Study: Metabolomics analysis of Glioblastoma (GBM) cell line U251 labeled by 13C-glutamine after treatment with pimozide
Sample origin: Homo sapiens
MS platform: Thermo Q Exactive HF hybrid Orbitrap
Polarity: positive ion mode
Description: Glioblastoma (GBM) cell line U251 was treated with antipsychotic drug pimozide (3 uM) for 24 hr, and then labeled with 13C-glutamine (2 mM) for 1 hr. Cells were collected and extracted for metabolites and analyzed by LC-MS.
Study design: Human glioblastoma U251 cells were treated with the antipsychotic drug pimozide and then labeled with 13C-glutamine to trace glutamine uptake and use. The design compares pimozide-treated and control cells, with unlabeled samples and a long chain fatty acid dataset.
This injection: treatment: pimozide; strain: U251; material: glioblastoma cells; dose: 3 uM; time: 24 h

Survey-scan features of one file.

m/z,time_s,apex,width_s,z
542.906,411,1.3e6,1,-
584.952,411,7.3e5,1,-
528.890,411,6.2e5,1,-
127.123,411,6.2e5,2,-
610.890,411,6.2e5,1,-
448.977,411,3.8e5,1,-
596.876,411,2.3e5,1,-
270.001,411,3.2e5,2,-
181.025,411,2.9e5,1,-
377.945,411,2.6e5,1,-
734.939,411,2.3e5,1,-
61.053,411,5.6e5,1,-
191.125,412,1.2e6,1,-
147.168,412,5.0e5,5,-
228.099,412,7.7e5,3,-
178.992,412,2.3e5,3,-
172.030,412,4.2e5,2,-
183.006,412,2.4e5,3,-
361.125,412,2.2e5,2,-
192.014,412,1.1e6,4,-
116.070,412,1.7e5,5,-
133.074,412,1.2e6,3,-
263.146,412,2.6e5,2,-
155.055,412,2.1e5,3,-
114.066,412,5.0e5,3,-
74.096,412,1.8e5,2,-
232.935,412,1.7e5,2,-
299.088,412,1.7e5,3,-
394.017,413,2.9e5,2,-
152.022,413,2.7e5,2,-
171.036,413,2.3e5,2,-
69.045,413,1.7e5,5,-
129.138,413,1.1e6,6,-
112.112,413,4.4e5,4,-
230.938,413,4.1e5,10,-
287.088,413,2.9e5,3,-
345.129,413,2.8e5,3,-
408.033,413,2.6e5,1,-
307.109,413,2.3e5,1,-
285.128,413,2.1e5,2,-
244.027,413,1.1e6,3,-
250.081,413,7.5e5,5,-
258.043,413,6.5e5,3,-
312.015,413,5.6e5,2,-
138.091,413,2.9e5,3,-
340.046,413,2.2e5,1,-
326.030,413,5.8e5,3,-
812.891,414,1.8e5,1,-
166.053,414,6.1e5,3,-
318.068,414,2.1e5,2,-
333.991,414,5.0e5,3,-
455.950,414,2.8e5,3,-
185.960,414,4.5e5,3,-
483.981,414,2.8e5,3,-
537.953,414,3.0e5,1,-
516.003,414,2.3e5,3,-
373.946,414,2.3e5,2,-
551.968,414,2.2e5,2,-
469.966,415,4.1e5,3,-
202.006,415,3.1e5,2,-
415.994,415,2.4e5,1,-
128.017,415,1.9e5,2,-
583.991,415,1.8e5,2,-
251.988,415,1.4e6,3,-
269.991,415,1.2e6,2,-
305.960,415,9.7e5,3,-
188.035,415,7.4e5,4,-
387.962,415,6.5e5,3,-
210.017,415,5.7e5,3,-
351.997,415,4.9e5,3,-
237.973,415,9.7e5,3,-
401.978,415,5.9e5,3,-
216.021,415,5.6e5,3,-
433.999,415,4.7e5,3,-
366.011,415,4.0e5,3,-
171.981,415,3.1e5,2,-
149.992,415,2.7e5,2,-
292.019,415,1.9e5,2,-
448.014,415,2.7e5,1,-
298.024,415,8.2e5,3,-
311.025,415,2.1e5,1,-
373.055,415,2.4e5,1,-
247.035,415,2.1e5,2,-
165.032,415,1.0e6,3,-
305.069,415,3.5e5,2,-
315.977,416,2.7e5,2,-
387.072,416,2.0e5,2,-
180.003,416,1.1e6,3,-
74.060,416,6.7e5,3,-
329.993,416,3.7e5,3,-
391.121,416,3.0e5,2,-
102.055,416,8.1e5,3,-
142.047,416,3.1e5,1,-
628.013,416,3.0e5,2,-
121.069,416,3.1e5,2,-
464.009,416,1.2e6,3,-
421.131,416,1.0e6,2,-
449.994,416,8.3e5,3,-
531.997,416,7.9e5,3,-
546.013,416,7.3e5,3,-
560.026,416,3.8e5,2,-
599.983,416,3.4e5,2,-
489.118,416,2.9e5,1,-
695.997,416,2.7e5,1,-
363.097,416,1.2e6,4,-
478.025,416,7.5e5,3,-
512.085,416,7.2e5,3,-
364.052,416,6.4e5,4,-
302.073,416,5.8e5,3,-
410.037,416,5.3e5,2,-
367.990,416,5.2e5,3,-
517.980,416,4.7e5,2,-
378.068,416,4.4e5,3,-
613.997,416,4.2e5,2,-
681.983,416,2.6e5,1,-
431.084,416,3.6e5,2,-
213.067,417,2.3e5,2,-
221.018,417,6.0e5,4,-
498.069,417,1.1e6,4,-
444.097,417,9.1e5,3,-
297.068,417,5.7e5,4,-
298.064,417,4.7e5,3,-
691.932,417,3.3e5,1,-
566.055,417,2.5e5,1,-
526.100,417,2.4e5,1,-
623.950,417,4.5e5,6,-
364.098,417,2.0e5,2,-
362.925,417,1.3e6,14,-
260.114,417,5.5e5,3,-
64.857,417,3.8e5,1,-
580.070,417,3.5e5,2,-
64.855,417,1.9e5,2,-
537.194,418,5.8e5,2,-
484.053,418,4.6e5,4,-
86.060,418,3.8e5,2,-
263.073,418,1.7e5,3,-
148.034,418,8.0e5,3,-
350.083,418,3.4e5,3,-
730.890,418,3.2e5,3,-
460.948,418,2.3e5,5,-
106.996,418,3.8e5,13,-
574.940,418,2.3e5,4,-
717.920,418,2.3e5,1,-
512.916,418,1.1e6,11,-
580.902,418,4.5e5,5,-
649.934,418,4.0e5,3,-
87.044,418,3.4e5,2,-
738.943,418,2.6e5,1,-
132.102,418,2.3e5,2,-
594.919,419,1.3e6,13,-
242.971,419,1.1e6,14,-
758.920,419,9.7e5,9,-
662.905,419,7.6e5,10,-
663.950,419,3.8e5,4,-
683.925,419,3.8e5,2,-
588.955,419,3.1e5,2,-
61.956,419,2.8e5,2,-
731.935,419,2.8e5,2,-
61.955,419,1.9e5,4,-
487.977,419,9.7e5,15,-
430.912,419,5.4e5,10,-
642.925,419,3.5e5,1,-
570.935,419,2.8e5,3,-
676.918,419,1.3e6,11,-
786.952,419,7.1e5,8,-
744.907,419,5.8e5,10,-
615.939,419,4.1e5,4,-
445.931,419,2.7e5,1,-
800.967,419,2.7e5,3,-
651.982,419,2.6e5,1,-
420.992,419,2.6e5,5,-
459.948,419,8.0e5,12,-
309.957,419,6.2e5,13,-
637.966,419,3.8e5,5,-
670.957,419,3.9e5,1,-
151.047,419,1.0e6,3,-
629.955,419,2.8e5,4,-
92.981,420,3.7e5,12,-
130.069,420,2.9e5,2,-
235.993,420,2.3e5,3,-
377.944,420,5.8e5,11,-
406.977,420,4.3e5,10,-
595.966,420,2.5e5,2,-
391.960,420,1.3e6,12,1
153.990,420,9.3e5,3,-
695.463,420,2.5e5,1,-
110.027,420,4.8e5,2,-
197.054,420,4.6e5,3,-
617.994,420,3.4e5,3,-
303.981,420,3.0e5,2,-
550.010,420,1.2e6,3,-
535.993,420,3.2e5,1,-
348.005,420,3.1e5,2,-
634.485,420,3.1e5,2,-
190.049,421,6.9e5,3,-
341.030,421,4.0e5,1,-
153.090,421,3.1e5,1,-
497.040,421,2.9e5,2,-
559.493,421,2.8e5,2,-
505.099,421,2.8e5,2,-
105.084,421,2.3e5,3,-
169.058,421,1.3e6,3,-
646.025,421,9.7e5,3,-
451.126,421,9.2e5,2,-
632.010,421,7.8e5,3,-
362.021,421,5.4e5,2,-
660.041,421,5.4e5,3,-
524.068,421,5.2e5,3,-
134.063,421,4.9e5,2,-
347.142,421,3.8e5,1,-
198.061,421,3.7e5,2,-
277.056,421,3.4e5,1,-
345.043,421,3.4e5,2,-
796.012,421,3.0e5,2,-
668.480,421,2.6e5,2,-
437.111,421,1.2e6,2,-
453.158,421,9.4e5,3,-
147.076,421,8.1e5,3,-
519.114,421,7.0e5,2,-
468.005,421,4.9e5,3,-
728.027,421,4.1e5,3,-
280.018,421,3.4e5,2,-
781.997,421,2.8e5,1,-
592.055,421,7.9e5,3,-
714.011,421,5.8e5,3,-
699.995,421,3.5e5,2,-
661.472,421,3.0e5,2,-
533.130,421,2.8e5,2,-
587.101,421,2.7e5,1,-
337.988,421,1.1e6,12,-
151.089,421,8.1e5,3,-
130.050,421,4.9e5,3,-
601.117,421,3.1e5,2,-
263.040,421,3.1e5,2,-
333.033,421,2.8e5,1,-
259.027,421,2.8e5,2,-
675.487,421,2.6e5,1,-
600.495,421,1.7e5,4,-
294.033,421,4.7e5,2,-
273.043,421,4.0e5,2,-
366.974,421,2.9e5,2,-
310.958,421,2.6e5,7,-
593.486,421,2.5e5,3,-
175.072,422,3.6e5,2,-
627.479,422,2.5e5,3,-
327.014,422,2.3e5,3,-
541.951,422,5.8e5,12,-
800.967,422,3.3e5,3,-
586.477,422,2.9e5,1,-
574.939,422,2.6e5,1,-
826.908,422,5.0e5,4,-
324.973,422,4.3e5,4,-
174.984,422,4.2e5,11,-
697.941,422,3.8e5,3,-
338.989,422,3.4e5,2,-
812.893,422,2.9e5,1,-
731.936,422,2.6e5,1,-
555.964,423,6.6e5,7,-
159.967,423,4.5e5,11,-
188.999,423,3.5e5,5,-
588.955,423,3.4e5,3,-
717.919,423,2.9e5,2,-
82.026,423,2.8e5,1,-
123.002,423,2.0e5,3,-
718.967,423,8.0e5,10,-
473.963,423,1.0e6,13,1
772.936,423,9.2e5,10,-
270.002,423,7.9e5,9,-
91.980,423,7.8e5,17,-
256.986,423,7.2e5,13,-
840.921,423,4.9e5,4,-
609.935,423,3.8e5,3,-
683.925,423,3.2e5,1,-
724.928,423,3.1e5,2,-
664.997,423,2.7e5,1,-
595.965,423,2.7e5,1,-
582.993,423,9.5e5,9,-
854.936,423,4.3e5,3,-
642.925,423,3.0e5,1,-
323.972,423,1.3e6,12,-
650.980,423,1.2e6,9,-
515.006,423,6.2e5,9,-
656.942,423,5.3e5,5,-
581.948,423,2.9e5,4,-
488.978,423,2.5e5,3,-
732.982,423,2.5e5,2,-
420.992,423,2.4e5,1,-
806.930,423,2.2e5,1,-
765.926,423,2.0e5,5,-
629.955,424,3.6e5,2,-
670.957,424,2.7e5,2,-
570.935,424,2.7e5,3,-
738.944,424,2.2e5,3,-
556.965,424,1.8e5,3,-
340.941,424,2.0e5,1,-
460.948,424,2.1e5,1,-
710.911,424,2.0e5,2,-
155.042,425,2.6e5,2,-
177.024,425,4.1e5,3,-
516.964,425,2.1e5,3,-
359.008,426,3.3e5,2,-
310.024,426,2.0e5,2,-
133.060,426,1.9e5,2,-
296.008,426,2.0e5,2,-
247.057,426,6.7e5,3,-
144.065,426,2.1e5,1,-
291.021,426,9.7e5,2,-
162.076,426,8.4e5,3,-
228.021,426,5.9e5,2,-
373.024,426,3.3e5,2,-
441.011,426,2.4e5,1,-
265.111,426,1.8e5,2,-
269.039,426,9.2e5,3,-
206.039,426,7.2e5,2,-
184.058,426,2.9e5,2,-
426.994,426,2.0e5,1,-
112.112,427,2.0e5,2,-
354.076,427,3.0e5,2,-
332.095,427,3.2e5,2,-
118.061,427,2.0e5,3,-
651.977,428,2.1e5,2,-
419.985,428,1.1e6,4,-
433.999,428,7.3e5,4,-
501.988,428,6.7e5,4,1
366.011,428,4.2e5,3,-
569.976,428,4.0e5,4,-
583.989,428,2.6e5,4,1
271.952,428,2.0e5,2,-
310.113,428,1.9e5,2,-
337.981,428,8.4e5,3,-
516.001,428,3.8e5,3,-
606.030,428,3.7e5,3,1
202.006,428,9.7e5,3,-
135.977,428,4.2e5,3,-
270.997,428,2.5e5,3,-
351.996,428,1.1e6,3,-
285.967,428,3.0e5,3,-
299.019,428,2.5e5,2,-
448.014,428,2.2e5,3,-
217.017,429,2.1e5,2,-
378.049,429,2.1e5,2,-
187.990,429,4.7e5,3,-
461.056,429,1.4e6,3,1
524.027,429,9.5e5,3,1
529.044,429,6.9e5,3,-
510.011,429,5.6e5,3,-
538.043,429,4.4e5,3,-
592.014,429,4.2e5,3,-
543.059,429,3.2e5,3,-
597.030,429,3.0e5,3,-
333.082,429,2.9e5,3,-
611.044,429,2.8e5,3,-
334.085,429,2.8e5,3,-
312.104,429,2.6e5,3,-
377.045,429,2.1e5,2,-
373.045,429,2.1e5,2,-
674.012,429,1.9e5,2,-
447.040,429,1.3e6,3,-
134.019,429,1.1e6,3,-
515.031,429,3.7e5,2,-
390.010,429,3.2e5,3,-
311.101,429,2.6e5,2,-
471.049,429,2.5e5,2,-
355.063,429,2.3e5,2,-
351.063,429,2.1e5,2,-
356.067,429,2.1e5,2,-
395.026,429,2.3e5,3,-
368.028,429,2.7e5,3,-
216.022,429,1.9e5,2,-
132.102,430,2.0e5,10,-
265.111,430,1.7e5,6,-
383.115,431,3.3e5,2,-
198.097,431,2.4e5,3,-
140.068,431,3.3e5,27,-
255.987,432,6.6e5,6,-
197.079,433,1.8e5,6,-
304.938,433,1.7e5,4,-
365.104,433,2.4e5,3,-
236.951,433,4.2e5,4,-
153.063,433,1.8e5,8,-
214.969,434,8.6e5,6,-
285.988,434,7.6e5,2,-
382.006,434,3.9e5,2,-
367.990,434,3.5e5,2,-
449.993,434,2.6e5,2,-
300.003,434,1.3e6,3,-
314.019,434,5.4e5,2,1
192.987,434,5.0e5,6,-
464.008,434,2.2e5,2,-
151.017,435,3.7e5,3,-
218.001,435,5.4e5,3,-
445.999,435,3.3e5,5,-
504.988,435,2.6e5,5,-
232.016,435,1.1e6,3,1
496.037,435,1.8e5,1,-
437.000,435,5.9e5,5,-
403.194,435,2.9e5,5,-
277.038,435,1.8e5,2,-
349.980,435,3.3e5,4,-
348.078,435,2.1e5,4,-
